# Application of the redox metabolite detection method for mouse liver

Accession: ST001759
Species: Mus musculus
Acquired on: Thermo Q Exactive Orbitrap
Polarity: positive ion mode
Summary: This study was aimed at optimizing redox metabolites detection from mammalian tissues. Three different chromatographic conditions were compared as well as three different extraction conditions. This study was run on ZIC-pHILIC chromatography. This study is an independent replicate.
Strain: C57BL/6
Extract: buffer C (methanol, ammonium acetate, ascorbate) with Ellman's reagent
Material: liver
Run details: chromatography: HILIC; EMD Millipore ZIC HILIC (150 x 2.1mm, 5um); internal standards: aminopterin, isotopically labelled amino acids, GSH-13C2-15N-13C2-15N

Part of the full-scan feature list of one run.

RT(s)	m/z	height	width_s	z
367	235.165	1.7e5	12	-
368	118.083	4.9e5	9	-
370	150.058	9.3e5	17	1
370	188.071	8.4e5	18	-
370	133.032	2.1e5	17	-
370	234.144	1.9e5	17	-
371	74.096	4.5e6	12	-
371	189.087	2.5e6	17	1
371	156.072	6.4e5	17	-
371	172.060	4.4e5	17	1
373	130.050	1.1e6	11	1
373	205.097	7.5e5	20	1
373	114.091	7.1e5	96	-
373	211.069	6.8e5	17	1
374	248.149	2.4e6	20	1
379	74.097	4.0e6	8	-
382	139.050	2.9e5	20	-
393	138.055	2.4e6	23	1
393	157.061	1.3e6	18	1
402	174.998	2.6e5	24	-
408	204.134	2.3e5	20	1
409	74.096	4.6e6	6	-
412	130.159	1.2e6	29	-
414	74.096	5.3e6	8	-
414	104.071	1.0e6	20	1
423	170.093	7.5e5	18	1
423	72.081	2.7e5	18	-
424	304.175	5.9e5	17	1
424	128.954	4.1e5	92	-
424	130.086	3.0e5	36	-
426	120.066	7.4e5	29	1
426	124.100	2.0e5	18	-
435	786.164	2.9e5	17	1
436	74.097	5.6e6	17	-
438	130.159	1.2e6	20	-
439	230.027	2.2e5	21	-
441	225.072	2.1e5	20	-
442	190.035	1.7e5	24	-
445	116.071	5.7e6	18	1
445	122.084	1.6e6	18	-
447	291.105	2.4e5	17	1
447	136.076	2.3e5	20	1
448	182.081	1.2e6	20	1
448	192.108	4.5e5	18	-
450	285.083	7.3e5	18	1
450	307.065	7.0e5	18	1
450	165.055	2.9e5	21	1
451	153.041	7.1e5	18	1
451	160.097	3.2e5	18	1
453	330.141	2.8e5	20	-
454	334.186	1.7e5	14	1
456	74.096	6.8e6	30	-
456	236.014	6.0e5	26	1
462	130.159	1.1e6	9	-
462	146.081	4.4e5	18	1
462	143.082	2.4e5	20	-
468	238.099	2.1e6	23	1
468	221.111	5.8e5	14	1
469	209.003	4.6e5	21	1
471	290.159	9.0e5	15	1
472	414.006	7.3e5	8	-
472	118.086	6.9e5	6	-
472	204.123	2.0e5	8	-
474	162.112	3.3e7	11	1
474	160.133	2.5e6	8	-
474	114.091	6.6e5	15	-
474	139.123	3.1e5	48	1
475	162.105	2.5e5	14	-
475	162.120	2.0e5	14	-
477	810.132	3.1e5	15	1
478	74.096	7.8e6	20	-
478	162.106	3.0e5	14	-
481	160.133	3.6e6	12	1
481	146.118	7.9e5	17	1
483	385.128	2.5e6	17	1
483	130.159	1.0e6	12	-
483	114.091	6.8e5	38	-
483	129.066	3.9e5	15	-
483	181.008	3.1e5	17	-
483	407.110	2.1e5	15	-
484	319.005	5.1e5	18	-
484	175.108	2.9e5	17	-
486	269.039	1.9e5	15	-
489	247.057	4.5e5	15	1
490	259.092	3.1e5	17	1
492	565.999	3.5e5	18	1
495	74.096	8.4e6	21	-
495	192.050	2.3e6	24	1
495	130.159	1.0e6	14	-
495	574.094	7.1e5	12	1
497	276.144	7.7e5	12	1
500	236.014	8.9e5	21	-
501	74.097	7.0e6	9	-
501	118.086	3.3e6	17	1
503	100.076	2.7e5	21	-
504	130.159	1.0e6	9	-
504	205.068	3.2e5	17	-
504	322.106	2.2e5	12	-
506	128.954	2.6e5	21	-
507	90.055	1.7e5	18	-
509	248.113	4.0e5	14	1
509	233.063	1.8e5	17	-
510	250.051	1.7e5	38	-
516	234.077	1.1e6	18	1
516	214.032	4.8e5	23	1
518	203.053	5.6e6	15	1
518	244.079	6.9e5	15	1
518	232.043	6.5e5	37	1
518	219.097	2.5e5	18	-
518	241.029	1.9e5	17	-
521	156.077	2.3e7	6	-
521	110.071	1.1e6	6	-
521	114.091	7.1e5	8	-
521	463.145	2.0e5	12	1
522	178.059	1.2e6	14	1
522	120.065	8.2e5	17	1
522	307.026	4.5e5	21	1
522	125.076	1.8e5	15	-
524	441.163	1.3e7	15	1
524	391.101	6.3e5	16	1
524	377.050	2.6e5	17	-
524	213.098	2.2e5	22	-
524	156.070	1.9e5	9	-
525	132.077	4.0e6	5	-
525	156.084	2.0e5	9	-
528	156.077	3.8e7	12	1
528	74.096	7.9e6	27	1
528	165.088	3.1e6	16	-
528	110.071	1.9e6	13	1
528	118.079	4.2e5	16	-
528	157.074	3.7e5	18	-
528	312.116	3.3e5	12	1
528	666.132	3.0e5	15	1
528	164.085	1.8e5	13	-
530	306.154	5.0e5	13	1
530	371.042	3.8e5	21	1
530	102.128	3.6e5	161	-
531	90.055	4.1e6	7	-
531	355.068	3.3e6	18	1
531	290.134	1.4e6	15	1
531	126.022	1.0e6	4	-
531	219.995	3.6e5	10	-
531	221.003	2.1e5	12	-
533	210.089	1.9e5	12	-
534	387.070	9.3e5	12	1
534	252.077	3.5e5	10	1
534	280.092	3.3e5	15	1
534	344.147	2.5e5	12	-
534	133.074	2.3e5	16	-
534	386.074	2.2e5	15	-
534	281.029	1.7e5	12	-
536	180.087	2.9e5	28	-
536	373.037	2.0e5	18	1
537	132.077	2.2e7	13	1
537	204.044	4.0e5	30	-
537	382.115	2.3e5	19	-
537	333.102	1.8e5	19	-
540	258.110	4.8e7	15	1
540	333.086	4.1e7	21	1
540	230.096	8.8e6	15	1
540	90.055	7.5e6	12	1
540	199.021	2.3e6	15	1
540	383.039	1.1e6	16	1
540	186.106	6.6e5	16	1
540	162.076	4.2e5	25	-
540	382.043	2.9e5	16	-
540	391.018	2.3e5	25	-
542	135.102	9.1e5	498	-
542	148.004	8.6e5	25	-
542	148.060	3.8e5	40	-
542	233.113	3.2e5	12	-
542	370.052	3.1e5	16	-
542	559.158	1.8e5	9	-
542	465.015	1.7e5	18	-
542	276.998	1.7e5	15	-
543	97.029	1.9e5	12	-
544	348.070	4.7e7	12	1
544	136.062	1.2e6	12	1
544	426.047	8.6e5	13	1
544	129.066	6.1e5	18	-
544	130.044	2.0e5	10	-
546	251.036	1.5e6	18	1
546	177.039	9.8e5	18	-
546	773.076	9.4e5	15	1
546	361.057	6.1e5	16	-
546	501.066	5.9e5	15	-
546	626.080	3.5e5	13	1
546	170.058	3.5e5	13	-
546	395.024	3.1e5	12	-
546	378.083	3.0e5	16	1
546	141.018	2.9e5	18	-
546	532.088	2.3e5	10	-
546	413.997	2.2e5	19	-
546	108.011	2.0e5	10	-
546	143.048	1.8e5	18	-
547	398.033	7.4e5	21	-
547	147.070	4.1e5	9	-
547	360.060	1.7e5	16	-
549	126.022	2.8e7	18	1
549	523.048	8.3e5	18	1
